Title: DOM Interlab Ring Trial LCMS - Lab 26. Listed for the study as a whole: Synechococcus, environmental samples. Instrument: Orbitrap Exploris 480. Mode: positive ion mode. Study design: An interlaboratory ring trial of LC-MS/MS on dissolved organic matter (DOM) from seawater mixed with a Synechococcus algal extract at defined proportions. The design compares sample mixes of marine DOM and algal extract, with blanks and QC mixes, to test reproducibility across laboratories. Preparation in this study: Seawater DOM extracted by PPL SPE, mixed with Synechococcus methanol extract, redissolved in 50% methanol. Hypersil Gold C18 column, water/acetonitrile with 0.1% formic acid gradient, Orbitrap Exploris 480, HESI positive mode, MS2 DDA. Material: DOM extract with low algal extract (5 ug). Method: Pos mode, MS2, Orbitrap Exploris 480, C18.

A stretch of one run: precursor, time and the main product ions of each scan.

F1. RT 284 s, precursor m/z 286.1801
strong (>30%): 202.0777 286.1802
medium (5-30%): 203.0858
weak (<5%): 226.1075 226.1581 251.1278 268.0970 269.1389

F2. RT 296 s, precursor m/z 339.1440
strong (>30%): 202.0777 219.1014 233.1174 261.1122 275.1272 321.1302 339.1400
medium (5-30%): 149.0962 173.0962 177.0909 191.1066 203.0838 205.0861 205.1221 215.1061 243.1012 247.0961 279.1196 289.1057 293.1351 303.1220 307.1180

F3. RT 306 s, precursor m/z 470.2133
strong (>30%): 202.0777 470.2145
medium (5-30%): 203.0836 396.1772 435.1663 438.1410
weak (<5%): 86.0967 357.1347 364.1478 388.1443 389.1614 392.1378 410.1461 417.1553 420.1349 421.1517 434.1477 435.1298 438.1754 452.1551 452.1916 453.1755

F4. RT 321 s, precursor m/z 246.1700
strong (>30%): 202.0777
medium (5-30%): 173.0838 174.0917 201.1127 202.1231 203.0851 204.0650 211.1329
weak (<5%): 158.1047 165.1272 169.0859 172.1205 174.1358 185.0958 186.0905 186.0999 186.1358 200.1162 218.0802 218.1169

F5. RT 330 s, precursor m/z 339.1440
strong (>30%): 202.0777 261.1120 339.1405
medium (5-30%): 173.0962 201.0909 203.0845 215.1068 219.1017 233.1173 243.1016 247.0969 247.1333 251.1414 265.1067 275.1278 279.1226 279.1369 289.1072 293.1364 307.1150 321.1311 321.1673

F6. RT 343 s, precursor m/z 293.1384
strong (>30%): 101.0597 202.0777 293.1363
medium (5-30%): 173.0961 187.0755 187.1117 201.0912 201.1274 203.0849 205.0865 205.1227 215.0704 215.1067 219.1016 229.1219 233.0801 233.1172 247.0972 247.1330 261.1111 275.1274 275.1642

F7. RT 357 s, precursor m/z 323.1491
strong (>30%): 202.0777 305.1375 323.1469
medium (5-30%): 189.0907 203.0833 203.1066 217.0858 217.1221 231.1016 245.0811 245.1174 259.0973 259.1328 263.0918 263.1271 277.1068 277.1431 287.1277 291.0851 291.1212 305.1015 305.1729

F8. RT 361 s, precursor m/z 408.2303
strong (>30%): 202.0777 408.2307
medium (5-30%): 203.0842 348.1465 376.1406 390.1938
weak (<5%): 95.0491 109.0647 142.0860 154.0865 257.1197 270.1208 298.1160 330.1395 358.1671 362.1643 373.1645 376.1086 376.1765 390.1594 390.2279 391.1749

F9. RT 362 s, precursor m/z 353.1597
strong (>30%): 202.0777 353.1565
medium (5-30%): 189.0911 201.0912 203.0836 215.1067 229.1224 233.1179 247.0973 247.1329 257.1169 261.1118 275.0919 275.1274 289.1438 293.0991 293.1358 303.1224 307.1510 317.1378 321.1324 335.1479

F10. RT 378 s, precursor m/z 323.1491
strong (>30%): 202.0777 323.1467
medium (5-30%): 175.1118 189.0914 203.0832 203.1066 217.0858 217.1222 231.1014 231.1384 235.1329 245.0807 245.1171 259.1328 263.0920 263.1270 273.1117 277.1425 287.1276 291.1217 305.1374 305.1733

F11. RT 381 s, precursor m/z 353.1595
strong (>30%): 202.0777 353.1561
medium (5-30%): 173.0963 187.1118 201.0912 203.0815 205.0860 215.1062 229.1226 233.1171 243.1017 247.1330 261.1125 275.1275 279.1228 289.1424 293.1008 293.1367 303.1227 307.1539 321.1315 335.1451

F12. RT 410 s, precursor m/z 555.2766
strong (>30%): 202.0777 402.2675
medium (5-30%): 126.0220 203.0845
weak (<5%): 107.0856 123.1172 259.2424 277.2529 278.1420 320.1882 430.2630
